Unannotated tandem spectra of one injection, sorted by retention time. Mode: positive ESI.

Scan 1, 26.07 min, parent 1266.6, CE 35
1236.5,999
1134.7,687
1213.6,608
1073.2,556
865.0,513
1150.6,281
961.4,262
548.1,255
898.4,232
480.2,153
1110.7,116
649.1,80

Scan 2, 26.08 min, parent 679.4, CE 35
647.3,999
522.1,333
464.3,191
666.1,138
654.6,126
490.2,111
629.0,78
635.2,76
619.3,71
592.7,70
357.3,59
507.8,57
412.3,51
603.3,51
651.0,50
581.9,49
657.7,43
429.3,41
411.4,39
643.1,38
663.8,38
643.8,37
611.0,37
219.0,33
616.2,31
434.4,30
315.2,29
629.9,28
660.9,28
671.2,28
420.3,26
587.0,25
446.9,25
508.4,25
427.1,24
373.1,24

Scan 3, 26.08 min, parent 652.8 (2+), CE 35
513.2,999
348.2,878
498.4,511
347.1,388
995.5,212
571.4,195
513.8,181
586.2,180
977.0,144
504.2,133
586.9,132
1171.4,114
564.2,110
996.5,106
792.5,92
313.2,77
349.1,63
524.3,62
978.1,61
994.8,61
345.1,56
867.2,54
629.3,54
610.4,53
332.2,53
630.1,51
959.2,51
553.5,51
533.3,51
618.0,48
568.3,48
801.1,46
769.2,45
737.0,42
1127.9,41
611.3,41

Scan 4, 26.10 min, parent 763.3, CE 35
745.0,999
730.1,298
713.2,261
731.1,204
550.9,142
651.8,102
741.1,82
604.9,61
707.4,57
478.2,53
727.4,48
653.0,47
722.5,44
545.4,41
600.3,41
512.1,41
643.5,38
428.3,36
660.3,36
229.4,34
579.8,34
235.4,34
612.1,31
388.2,30
699.4,29
680.5,26
605.9,20
393.3,19
719.5,18
681.1,18
659.3,15
639.6,14
327.4,13
601.4,12
515.2,12
310.2,11

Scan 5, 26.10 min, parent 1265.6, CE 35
1222.3,999
1240.2,683
1248.7,608
1235.0,231
1029.8,226
823.6,101
661.5,97
965.8,50
593.7,50
609.3,31
839.9,31

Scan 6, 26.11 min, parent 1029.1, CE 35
1000.9,999
1005.0,909
995.3,688
1007.0,616
1007.7,598
1012.4,348
996.1,340
990.1,294
1010.4,268
986.0,203
979.8,196
1009.6,193

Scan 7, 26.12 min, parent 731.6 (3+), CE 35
832.0,999
826.3,781
799.3,518
828.4,302
693.5,187
822.8,186
795.7,182
831.4,160
793.4,150
850.1,113
688.9,113
790.2,99
666.6,98
709.3,97
794.0,89
824.4,83
818.1,79
950.3,73
1005.3,72
819.0,72
710.0,69
718.0,66
806.1,65
229.1,65
998.3,61
839.1,60
716.4,56
903.9,52
991.1,47
804.2,46
946.0,46
769.1,44
690.9,43
999.0,42
1031.7,42
959.8,41

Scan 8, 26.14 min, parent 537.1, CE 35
361.1,999

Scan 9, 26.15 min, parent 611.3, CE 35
450.2,999
449.2,941
399.2,940
398.2,808
363.2,493
579.3,383
397.2,360
361.1,310
362.2,249
448.2,187
438.1,163
195.2,128
366.3,116
370.3,111
578.6,109
367.2,108
437.1,105
436.1,96
196.2,93
369.2,83
368.3,75
197.3,73
365.2,69
236.2,45
562.2,41
593.4,41
237.2,40
594.3,39
539.0,38
338.2,33
525.1,28
192.2,28
174.4,26
224.3,26
354.3,26
238.3,26

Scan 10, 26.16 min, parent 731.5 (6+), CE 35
832.0,999
826.3,747
799.2,609
822.8,356
793.7,316
693.3,253
828.2,206
950.2,205
709.7,204
838.6,157
998.7,147
688.9,117
904.3,112
831.4,110
795.6,99
990.9,93
229.1,84
666.4,80
792.4,70
818.3,62
806.1,60
1014.6,59
902.1,58
678.5,58
849.8,58
790.4,52
984.4,51
837.2,51
923.0,49
873.3,49
819.4,48
964.5,47
760.0,46
936.0,45
898.1,42
865.7,42

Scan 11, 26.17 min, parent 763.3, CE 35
745.1,999
716.8,486
591.4,311
733.8,298
485.2,233
727.2,228
548.9,186
701.6,175
731.0,167
713.4,161
495.6,156
413.5,149
552.2,144
625.5,138
515.3,116
407.5,114
665.4,110
644.2,107
718.3,98
700.4,92
315.3,87
611.4,85
696.3,84
547.0,68
347.3,62
601.4,62
589.9,59
434.8,57
584.1,47
729.8,41

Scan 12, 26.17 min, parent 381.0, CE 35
313.0,999
312.0,294

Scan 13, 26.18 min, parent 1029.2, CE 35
1005.2,999
996.0,873
994.2,753
1001.1,533
1002.6,525
1008.2,452
1009.4,440
974.6,437
998.1,376
965.9,319
987.2,317
973.3,304
970.6,287
993.3,250
969.5,238
1010.1,236
1003.3,227
1006.6,223
912.6,187
1010.8,167
999.7,163
984.2,150
991.0,142
1007.2,141
1001.8,136
955.2,107
431.1,101
1016.4,99
752.3,99
761.6,99
994.9,87
863.6,87
936.5,86
946.1,81
958.7,77
986.4,72

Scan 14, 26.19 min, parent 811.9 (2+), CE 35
737.5,999
680.9,398
736.6,319
789.0,267
680.2,198
1166.6,157
667.0,122
794.1,111
1165.6,105
723.5,97
666.2,90
1223.5,74
722.7,70
728.4,68
1067.5,56
1222.5,50
1066.5,49
1164.5,47
1167.5,39
788.3,29
308.3,27
996.6,26
794.9,26
1065.4,26
802.6,25
995.4,24
738.4,22
672.1,21
994.4,19
682.2,18
724.2,18
456.3,16
1221.5,16
780.2,15
1137.8,13
658.5,13

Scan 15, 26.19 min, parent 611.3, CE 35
450.2,999
399.2,805
449.2,670
398.2,661
579.3,469
397.2,336
448.2,235
363.2,157
195.2,126
438.2,116
196.2,103
366.2,101
437.3,101
361.1,93
370.2,92
369.2,89
362.2,85
367.2,81
365.2,72
578.4,70
236.3,63
436.3,59
593.3,58
237.2,57
197.3,44
368.1,44
566.1,44
562.2,36
594.2,31
349.3,21
348.7,21
414.3,19
224.4,19
335.1,19
380.2,18
354.3,17

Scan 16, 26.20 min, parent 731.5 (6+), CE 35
831.9,999
826.3,495
799.2,363
828.2,283
709.7,183
793.6,144
693.4,141
795.6,110
822.6,108
950.1,81
790.3,81
964.7,76
991.0,73
831.3,70
998.7,70
1005.1,65
824.7,61
688.8,58
923.1,58
806.2,53
838.3,50
229.1,49
936.1,48
717.9,47
873.3,46
839.2,42
686.1,40
658.6,38
823.4,38
943.3,37
909.5,36
850.1,35
783.6,34
754.3,34
558.2,33
712.7,32

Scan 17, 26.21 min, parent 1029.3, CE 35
995.7,999
1001.2,901
1010.9,699
998.2,699
992.7,662
1005.6,651
994.5,485
979.6,469
988.2,462
1010.2,408
967.0,380
1002.9,350
965.8,328
1008.1,317
1011.8,308
977.7,305
1001.8,291
967.7,277
1012.9,269
965.2,257
999.0,222
1000.5,221
991.9,218
990.2,208
937.2,206
1009.3,164
971.1,161
1014.3,157
1004.4,151
988.8,150
603.4,104
985.9,96
380.4,90
661.8,90
1006.5,76
960.7,68

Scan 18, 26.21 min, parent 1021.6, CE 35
987.2,999
994.1,477
777.9,468
890.1,338
975.6,307
322.2,158
922.9,155
545.5,58
1003.8,43
898.4,33
633.5,31

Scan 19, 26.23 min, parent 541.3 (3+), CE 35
736.5,999
491.3,106
509.6,83
680.1,58
525.7,49
497.7,41
582.7,23
626.4,17
482.0,14
456.3,13
808.2,12
483.8,11
525.1,11

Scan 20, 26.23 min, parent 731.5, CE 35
693.3,999
709.5,505
688.8,438
666.4,359
705.0,195
229.2,190
699.1,180
558.7,122
711.6,118
719.6,105
549.0,101
678.4,98
661.4,96
690.5,89
609.3,86
544.2,85
683.7,84
644.3,82
340.2,79
717.9,78
712.5,77
558.0,70
691.7,68
671.6,67
681.9,63
662.1,57
590.0,53
706.7,53
621.9,52
613.7,51
685.7,51
516.5,48
626.4,48
681.1,47
655.8,44
577.2,44

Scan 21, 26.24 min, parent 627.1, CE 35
608.3,999
594.6,721
229.1,613
581.9,513
587.7,430
558.3,417
597.6,288
549.3,266
567.2,266
593.3,262
614.7,206
340.1,172
572.9,151
569.0,142
578.0,138
557.3,132
414.4,129
544.1,119
195.2,114
577.2,113
607.3,107
617.7,103
616.1,99
415.3,96
540.2,83
609.2,81
494.1,78
524.8,77
601.6,76
409.1,71
358.1,70
591.1,68
506.2,68
573.5,66
220.8,57
517.5,53

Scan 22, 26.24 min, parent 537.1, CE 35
361.1,999

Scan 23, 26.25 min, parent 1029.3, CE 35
990.1,999
1012.2,774
1004.9,629
1007.3,383
985.6,365
1009.6,359
971.1,314
1001.2,302
1002.8,273
954.7,271
999.0,268
995.6,253
989.1,224
1008.1,184
1010.5,184
983.6,181
987.8,178
991.8,170
980.2,112
965.7,99
1005.6,77
994.6,72
964.7,64
993.0,61
1006.3,58
1015.6,58
973.5,55
919.5,53
982.8,49
967.5,48
655.3,42
986.4,42
933.8,38
380.2,38
603.4,31
974.8,30

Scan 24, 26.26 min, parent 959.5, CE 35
797.3,999
886.5,484
332.9,188
607.6,185
783.4,180
811.9,172
857.5,152
499.1,127
941.3,116
342.2,78
898.3,74
293.3,74
695.7,73
635.2,72
779.3,57
881.8,52
374.9,22
515.9,22
332.2,20

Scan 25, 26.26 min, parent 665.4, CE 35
471.2,999
345.2,537
633.3,483
652.7,402
628.8,310
645.1,274
647.3,266
619.6,234
584.2,210
620.5,195
591.7,174
611.3,173
346.1,135
630.5,135
474.7,129
271.1,107
653.3,107
327.3,105
454.9,101
434.2,87
453.4,77
396.8,77
632.0,72
449.8,71
483.2,69
470.1,65
427.0,63
579.8,63
522.4,61
615.4,60
330.4,59
303.2,57
490.5,54
534.0,54
536.3,52
373.4,51

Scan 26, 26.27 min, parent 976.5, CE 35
943.0,999
525.6,396
928.8,361
853.7,318
945.9,254
800.3,228
371.2,223
400.2,210
308.2,197
929.6,184
719.5,181
814.2,162
651.3,144
788.4,134
550.3,79
472.3,79
461.7,66
500.1,57
958.3,55
637.7,53
944.4,35
540.7,31

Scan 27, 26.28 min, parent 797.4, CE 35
779.3,999
755.3,916
747.9,841
680.2,592
782.1,571
765.2,557
550.9,399
741.2,387
782.9,346
672.8,281
707.0,273
646.6,259
690.4,214
645.6,158
647.3,150
423.4,138
617.2,112
471.1,90
364.2,84
740.3,80
729.2,79
473.4,79
414.9,68
660.2,68
609.2,64
318.2,64
515.2,56
620.5,52
640.7,48
519.6,48

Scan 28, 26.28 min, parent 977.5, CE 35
362.8,999
797.3,530
542.1,527
931.0,418
814.4,254
919.9,210
371.4,202
796.5,166
485.0,99
843.4,90
442.3,80
805.2,66
381.1,62
543.6,57
789.2,57
277.1,48

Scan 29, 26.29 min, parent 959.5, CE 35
797.3,999
922.6,524
692.2,261
931.0,250
651.4,238
783.0,183
722.1,140
941.1,118
798.7,118
941.9,111
635.3,86
788.6,84
813.5,68
515.1,58
683.6,50

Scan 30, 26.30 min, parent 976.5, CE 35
870.2,999
657.0,583
814.5,476
535.5,299
652.3,249
638.4,230
775.4,219
945.4,173
788.4,120
832.4,81

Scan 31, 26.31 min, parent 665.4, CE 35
471.1,999
653.0,741
345.2,607
411.7,477
597.4,360
407.3,328
523.0,327
453.3,311
577.3,310
628.8,305
344.6,299
488.7,275
647.2,255
624.2,244
643.1,240
418.5,234
633.0,219
632.0,217
455.3,212
603.0,190
435.4,185
626.5,180
417.2,180
642.1,176
389.3,172
503.5,164
449.5,149
535.5,143
252.0,142
462.4,142
242.2,137
517.0,134
325.8,130
211.1,126
604.4,124
629.5,117

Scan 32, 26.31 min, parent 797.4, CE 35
779.1,999
765.4,984
736.7,654
704.4,623
443.8,559
778.0,508
698.4,420
722.7,401
577.2,378
513.2,372
743.6,365
517.3,340
785.4,318
448.2,307
570.3,288
725.5,284
610.5,277
738.4,223
514.3,196
633.9,177
546.5,157
647.1,153
474.2,152
534.9,133
436.0,101
780.1,93

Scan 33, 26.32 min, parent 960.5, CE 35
800.3,999
788.4,884
888.0,564
644.1,502
755.2,385
651.4,283
945.1,243
646.2,206
929.8,200
615.0,197
448.3,190
481.6,185
827.1,168
658.5,111
701.3,58
903.2,58
798.2,48

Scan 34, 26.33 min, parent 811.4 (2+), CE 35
736.9,999
680.2,463
666.1,150
680.9,143
1165.5,140
788.3,135
722.7,112
793.6,99
1164.5,87
1222.6,75
1066.4,64
1166.5,64
789.0,61
728.1,59
723.5,49
666.8,42
737.9,36
995.4,34
994.4,30
1065.4,29
1221.5,28
308.2,25
1223.6,24
1067.5,23
794.4,19
714.2,15
538.4,15
801.7,14
421.2,14
802.3,13
456.2,12
729.0,12
1359.7,12
657.6,12
780.5,11
439.3,11

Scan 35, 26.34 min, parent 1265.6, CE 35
1138.0,999
891.3,299
1224.2,250
715.4,42

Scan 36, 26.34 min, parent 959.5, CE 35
880.9,999
818.3,899
937.5,454
941.7,394
931.6,303
489.1,290
681.3,284
738.9,226
859.8,191
760.1,124

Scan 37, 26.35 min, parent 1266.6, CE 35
1221.8,999
1029.9,788
1053.4,757
802.3,666
1125.5,409
1168.7,407
1240.4,342
793.5,298
832.1,297
470.5,296
669.6,232
1007.3,217
1056.7,179
573.3,157
1214.6,80

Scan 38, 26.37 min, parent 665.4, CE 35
533.0,999
285.2,422
345.1,319
647.0,285
579.2,198
633.2,180
555.1,117
464.7,114
484.4,92
477.8,78
230.9,77
577.4,76
419.2,75
634.9,69
508.2,63
490.5,62
507.0,60
471.4,58
486.5,56
569.2,52
523.8,51
450.1,49
650.0,47
199.4,46
437.3,44
615.5,41
632.1,38
617.7,36
362.9,34
566.5,33
609.1,26
255.2,25
624.1,25
448.9,24
539.1,24
616.2,21

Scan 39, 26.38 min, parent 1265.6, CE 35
1207.4,999
1193.4,409

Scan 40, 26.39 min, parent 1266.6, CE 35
1233.5,999
1247.0,694
1239.2,353
809.6,347
533.9,156
872.4,105
832.2,92

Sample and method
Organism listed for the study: Spinacia oleracea
Instrument: LTQ-FT (Thermo Fisher Scientific)
Sample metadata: cultivar: Kanaji; organism: Spinacia oleracea; tissue: leaf
Project: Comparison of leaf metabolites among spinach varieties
